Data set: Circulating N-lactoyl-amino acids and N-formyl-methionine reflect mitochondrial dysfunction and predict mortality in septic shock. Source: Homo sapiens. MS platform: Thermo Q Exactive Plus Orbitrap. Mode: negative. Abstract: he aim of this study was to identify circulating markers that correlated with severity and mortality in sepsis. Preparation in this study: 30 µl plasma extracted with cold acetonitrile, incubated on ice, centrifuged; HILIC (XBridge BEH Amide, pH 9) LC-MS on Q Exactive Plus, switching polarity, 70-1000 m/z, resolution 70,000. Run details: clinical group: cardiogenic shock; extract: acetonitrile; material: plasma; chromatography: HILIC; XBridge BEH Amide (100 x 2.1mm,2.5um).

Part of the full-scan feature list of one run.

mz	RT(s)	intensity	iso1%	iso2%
799.561	93	9.3e5	57	-
169.123	94	4.1e6	11	-
216.034	94	2.9e6	7	5
352.058	94	1.6e6	-	-
714.508	94	1.1e6	40	-
156.996	95	6.2e7	7	4
185.118	95	4.1e6	9	-
246.075	95	3.4e6	23	-
187.134	95	2.3e6	12	-
143.108	97	3.5e8	9	-
165.092	97	1.4e7	10	-
453.177	97	6.3e6	25	-
170.074	97	3.1e6	11	-
167.108	97	2.7e6	10	-
311.223	97	2.6e6	22	-
313.239	97	2.0e6	19	-
241.087	97	2.0e6	-	-
205.135	97	2.0e6	-	-
253.145	97	1.8e6	17	-
185.097	97	1.7e6	13	-
213.150	97	1.6e6	12	-
169.066	97	1.4e6	-	-
885.550	97	1.4e6	60	-
319.074	97	1.4e6	-	-
211.134	97	1.4e6	-	-
98.025	97	1.3e6	-	-
163.040	97	1.1e6	-	-
158.037	97	1.1e6	-	-
315.254	97	1.1e6	-	-
183.103	97	1.0e6	-	-
101.025	97	1.0e6	-	-
210.067	98	2.9e6	13	-
255.088	98	2.7e6	14	-
202.051	98	1.2e6	-	-
182.046	98	1.2e6	7	-
129.056	99	1.5e8	7	1
130.974	99	2.9e6	5	8
159.103	99	1.1e6	9	-
416.063	101	7.7e6	12	3
580.363	101	7.1e6	30	-
582.378	101	3.0e6	27	7
353.068	101	2.3e6	12	4
602.347	101	2.1e6	33	-
563.347	101	1.1e6	23	-
554.347	102	1.9e7	28	6
578.347	102	7.0e6	31	-
537.331	102	2.8e6	26	6
524.278	102	2.2e6	31	-
480.310	102	1.2e6	25	-
561.331	102	1.1e6	26	-
500.279	104	2.4e6	26	-
478.294	104	1.6e6	27	-
87.009	105	4.0e6	-	-
476.278	106	1.6e6	26	-
114.020	106	1.3e6	-	-
416.157	108	2.1e7	19	4
179.057	108	2.6e6	9	-
87.009	109	5.5e6	4	1
90.019	109	1.5e6	-	-
468.188	111	4.2e6	24	5
471.198	111	9.9e5	25	-
116.043	115	1.6e6	-	-
115.040	116	2.7e7	0	1
254.982	116	1.0e6	7	-
707.330	119	3.5e7	40	10
78.595	119	1.8e6	-	-
93.035	121	2.9e6	-	-
115.076	122	1.7e6	-	-
78.918	122	1.6e6	-	-
116.043	122	1.3e6	-	-
353.179	125	1.1e6	-	-
93.035	127	3.1e6	7	-
141.017	127	2.3e6	-	-
433.087	128	6.5e7	20	96
151.040	128	9.7e6	10	1
121.029	128	4.0e6	8	-
424.950	128	3.5e6	-	-
178.844	128	2.3e6	-	-
180.842	128	2.2e6	-	-
80.917	129	6.8e6	-	-
78.919	129	6.1e6	-	-
422.952	130	3.4e6	-	-
151.051	133	1.7e6	8	-
107.050	133	1.5e6	-	-
93.035	134	2.8e6	-	-
449.082	134	1.2e6	26	91
211.072	134	9.7e5	-	-
177.128	135	5.0e6	14	-
101.025	135	3.9e6	-	-
353.161	136	2.6e8	20	3
555.350	136	1.2e6	-	-
548.214	137	1.3e6	34	8
78.595	139	1.6e6	-	-
343.026	140	7.0e6	9	2
554.346	140	4.3e6	-	-
723.324	140	2.8e6	43	12
697.194	140	2.6e6	31	9
101.025	141	4.0e6	5	-
267.124	141	2.1e6	16	-
101.061	143	1.6e6	-	-
141.017	144	2.9e6	-	-
204.067	144	1.9e6	14	-
194.046	146	1.2e7	10	1
131.071	146	1.7e6	6	-
130.974	149	1.2e6	-	-
165.042	151	1.4e6	-	-
807.191	151	1.2e6	44	21
321.041	154	6.8e7	12	4
251.013	154	4.0e7	11	5
167.028	154	3.1e7	8	4
207.023	154	1.1e7	10	5
127.008	154	9.1e6	4	5
143.003	154	9.0e6	3	4
233.062	154	6.6e6	9	5
168.012	154	2.5e6	9	-
178.044	154	2.1e6	9	5
127.026	154	1.4e6	-	-
163.034	154	1.2e6	10	13
133.041	154	9.5e5	11	-
277.051	155	2.0e7	10	4
87.009	155	1.4e7	-	-
907.053	155	1.3e7	40	32
205.055	155	1.2e6	12	6
469.172	155	1.0e6	33	-
699.124	156	1.6e7	33	15
130.974	156	2.6e6	4	-
409.033	156	1.9e6	15	13
246.091	156	1.9e6	-	-
367.140	156	1.5e6	20	-
655.134	156	9.5e5	25	12
245.093	157	2.4e8	14	1
491.194	157	2.0e7	28	5
281.070	157	1.3e6	17	35
88.012	158	1.3e6	-	-
203.083	160	1.4e6	16	-
369.156	161	6.3e7	20	-
823.186	161	5.4e6	42	19
87.009	163	4.4e7	-	-
371.161	164	1.8e6	-	-
90.019	167	1.2e7	-	-
87.009	169	4.4e7	4	-
541.039	169	1.2e6	22	14
127.026	173	1.5e6	-	-
87.009	175	4.3e7	4	1
117.056	176	1.3e7	-	-
90.019	176	1.2e7	-	-
615.256	177	8.9e6	36	8
345.018	177	1.2e6	22	-
739.319	178	5.1e6	-	-
151.061	178	1.2e6	7	-
87.009	180	2.6e7	-	-
216.034	183	2.1e6	9	5
740.322	183	2.0e6	-	-
83.025	185	1.1e6	-	-
432.151	185	1.0e6	20	4
141.017	186	3.9e6	5	-
405.132	191	1.6e7	20	31
94.925	191	6.2e6	-	-
191.020	191	4.5e6	6	-
129.019	191	3.3e6	6	-
152.884	191	1.2e6	-	-
150.887	191	1.2e6	-	-
286.925	191	1.1e6	6	98
136.892	191	1.1e6	-	-
279.039	192	2.0e7	10	31
135.031	192	1.2e7	5	1
92.928	192	9.2e6	-	-
134.895	192	3.4e6	-	-
281.070	192	2.6e6	15	31
353.161	192	2.2e6	22	4
171.008	192	1.8e6	6	38
243.062	192	1.7e6	9	-
489.000	192	1.7e6	18	46
188.035	192	1.3e6	10	-
255.135	192	1.3e6	15	-
96.922	192	1.1e6	-	-
279.099	193	4.1e6	14	3
214.028	193	3.0e6	9	34
127.026	193	2.4e6	3	-
162.842	193	1.6e6	-	-
238.049	193	1.3e6	11	36
419.112	193	1.3e6	21	30
96.970	193	1.1e6	-	-
178.051	195	7.5e7	10	1
112.052	195	1.4e7	4	-
94.925	195	5.9e6	-	-
134.061	195	2.1e6	7	-
261.088	195	1.7e6	15	-
440.139	195	1.0e6	21	-
383.135	196	1.3e7	19	-
148.028	196	8.0e6	4	34
92.928	196	7.9e6	-	-
181.051	196	4.5e6	9	-
164.840	196	1.4e6	-	-
249.088	196	1.2e6	14	-
385.151	197	9.4e6	20	3
281.055	204	3.0e6	10	32
89.025	209	2.0e6	-	-
739.804	218	4.8e6	16	32
75.009	218	2.1e6	-	-
385.151	219	4.5e6	19	3
241.120	220	2.6e6	12	-
197.068	220	1.0e6	6	-
103.040	222	3.5e6	-	-
263.104	223	1.8e7	14	1
72.943	223	1.0e6	-	-
70.946	223	9.5e5	-	-
151.026	223	9.4e5	6	-
102.020	224	3.6e6	7	4
117.019	224	1.4e6	5	-
116.035	224	1.3e6	10	7
286.115	224	1.0e6	29	-
128.035	224	1.0e6	6	-
481.245	224	9.5e5	26	-
106.059	225	2.5e7	5	1
124.991	225	1.7e7	2	5
101.025	225	1.0e7	6	3
215.073	225	7.8e6	8	-
218.092	225	5.8e6	9	-
75.009	225	3.1e6	3	20
104.044	225	3.0e6	14	-
255.233	225	1.9e6	15	-
214.077	225	1.8e6	-	-
217.096	225	1.4e6	-	-
449.113	225	1.4e6	18	-
142.051	225	1.1e6	10	-
221.111	225	1.0e6	-	-
129.056	225	9.3e5	7	-
89.025	226	7.3e6	3	-
92.035	226	4.8e6	-	-
87.009	226	2.2e6	-	-
73.030	226	1.1e6	-	-
111.045	226	9.9e5	-	-
194.046	228	4.6e6	9	-
237.077	229	4.7e6	13	-
225.024	230	3.0e6	3	4
208.935	231	1.4e6	-	-
101.061	231	1.1e6	-	-
539.250	231	9.4e5	30	-
134.895	233	9.1e6	-	-
511.292	233	7.1e6	28	6
162.842	233	3.1e6	-	-
164.840	233	2.8e6	-	-
136.892	233	2.8e6	-	-
456.134	233	1.5e6	21	-
96.922	233	1.4e6	-	-
166.836	233	1.3e6	-	-
116.929	233	1.1e6	-	-
135.895	233	1.1e6	-	-
92.928	234	1.2e7	-	-
94.925	234	8.1e6	-	-
307.119	234	2.5e6	17	-
366.068	234	1.2e6	-	-
96.970	234	1.2e6	-	-
525.271	235	5.9e6	31	6
117.056	235	2.2e6	6	-
261.088	235	1.9e6	15	-
170.119	235	1.9e6	10	-
561.247	235	1.6e6	30	31
225.063	236	5.8e6	10	-
184.048	239	6.1e6	5	-
99.045	239	1.9e6	5	-
613.906	241	2.0e6	15	33
141.017	243	5.6e6	-	-
203.083	244	3.8e7	12	-
165.019	244	2.7e6	-	-
261.041	244	2.6e6	10	32
90.028	244	2.2e6	-	-
539.250	244	2.2e6	29	-
239.059	244	1.1e6	-	-
541.266	245	2.3e6	33	-
288.986	245	1.5e6	-	-
131.035	245	1.3e6	-	-
87.045	245	1.2e6	-	-
199.038	246	3.8e6	5	72
216.981	246	3.7e6	-	-
88.996	246	1.9e6	-	-
261.079	246	1.3e6	-	-
137.024	246	1.1e6	-	-
92.035	247	3.7e8	0	1
164.072	247	4.0e7	10	-
719.888	247	5.2e6	14	63
221.012	247	3.6e6	4	-
223.082	247	2.4e6	10	-
89.025	248	1.2e9	3	1
187.042	248	4.2e7	6	1
190.052	248	2.2e7	4	1
186.045	248	1.1e7	8	25
189.056	248	5.2e6	5	16
179.056	248	4.1e6	7	-
87.009	248	3.7e6	-	-
182.066	248	2.6e6	-	-
193.062	248	2.6e6	-	-
204.048	248	1.6e6	-	-
224.022	248	1.5e6	-	-
71.014	248	1.3e6	-	-
90.019	248	1.0e6	-	-
103.040	250	4.8e7	5	-
92.038	250	2.2e6	13	-
105.047	251	1.8e7	2	-
201.058	251	3.0e6	8	-
203.064	251	1.1e6	-	-
171.027	251	1.1e6	-	-
131.071	252	1.1e6	-	-
89.025	254	2.6e8	-	-
189.040	254	5.6e6	8	-
130.087	255	7.3e7	6	-
126.905	257	7.1e6	-	-
865.879	257	3.9e6	22	5
906.942	257	1.1e6	33	-
868.888	257	1.0e6	21	-
775.849	258	8.3e7	19	3
835.869	258	1.8e7	22	-
811.824	258	1.5e7	19	33
130.051	258	7.5e6	6	-
837.846	258	4.9e6	38	9
135.068	258	3.4e6	-	-
541.265	258	2.1e6	32	-
88.041	258	1.7e6	-	-
126.905	259	8.7e6	-	-
243.062	259	3.1e6	8	-
141.017	260	5.1e6	-	-
183.016	261	5.3e6	5	1
218.103	262	8.0e6	10	-
959.870	262	1.1e6	26	5
119.035	265	1.2e7	-	-
149.045	265	1.1e6	6	3
141.017	266	6.2e6	-	-
160.061	270	3.4e6	7	-
151.061	271	2.2e6	7	-
256.059	271	1.6e6	9	33
144.067	272	3.2e6	5	-
130.051	272	1.9e6	6	-
222.135	272	1.2e6	9	-
148.044	273	6.0e6	-	-
116.035	273	2.8e6	4	-
75.009	273	1.9e6	2	4
119.035	274	8.5e6	-	-
144.030	274	2.1e6	6	-
258.075	274	1.5e6	8	30
126.020	276	1.4e6	5	-
222.098	276	1.1e6	8	-
151.007	277	2.7e6	5	5
394.029	278	1.3e6	13	7
328.107	279	1.7e6	12	4
176.093	279	1.5e6	8	-
180.067	286	1.6e7	10	-
182.032	288	1.1e8	5	1
139.026	288	1.2e7	4	1
165.005	288	6.8e6	5	1
387.053	288	3.1e6	10	2
96.021	288	2.2e6	3	-
183.029	288	1.8e6	4	-
119.035	289	2.0e6	-	-
592.074	289	9.3e5	21	-
141.017	290	7.1e6	-	-
83.025	291	1.3e6	-	-
116.072	292	9.6e7	4	-
199.969	292	4.8e6	4	8
146.082	292	1.6e6	6	-
329.029	292	1.1e6	5	-
103.004	292	9.7e5	-	-
146.046	293	6.4e6	6	-
128.035	295	4.3e7	6	1
308.099	295	5.9e6	11	3
271.004	295	3.4e6	4	9
249.022	295	1.3e6	-	-
185.057	297	3.8e6	9	-
529.193	297	9.5e5	-	-
113.024	301	7.7e6	-	-
180.034	301	1.6e6	8	-
261.028	301	1.1e6	-	-
85.030	301	1.0e6	-	-
124.007	302	4.6e7	2	4
114.056	302	2.4e7	5	-
105.019	302	1.5e7	3	1
141.017	302	1.3e7	4	-
87.009	302	4.2e6	-	-
304.071	302	2.6e6	9	6
285.083	302	1.8e6	10	-
242.052	302	1.5e6	7	-
72.993	302	1.3e6	-	-
90.019	302	1.1e6	-	-
196.059	302	1.1e6	-	-
146.082	302	1.0e6	-	-
103.004	302	1.0e6	-	-
103.040	302	1.0e6	-	-
314.119	302	9.9e5	-	-
215.033	303	7.0e7	-	-
92.035	303	2.0e7	-	-
221.053	303	1.9e7	-	-
294.120	303	1.5e7	13	-
74.024	303	1.0e7	-	-
217.048	303	9.9e6	7	34
202.072	303	7.2e6	10	-
223.050	303	6.3e6	-	-
300.139	303	4.3e6	6	-
296.135	303	2.7e6	-	-
220.049	303	1.4e6	-	-
369.121	303	1.4e6	15	-
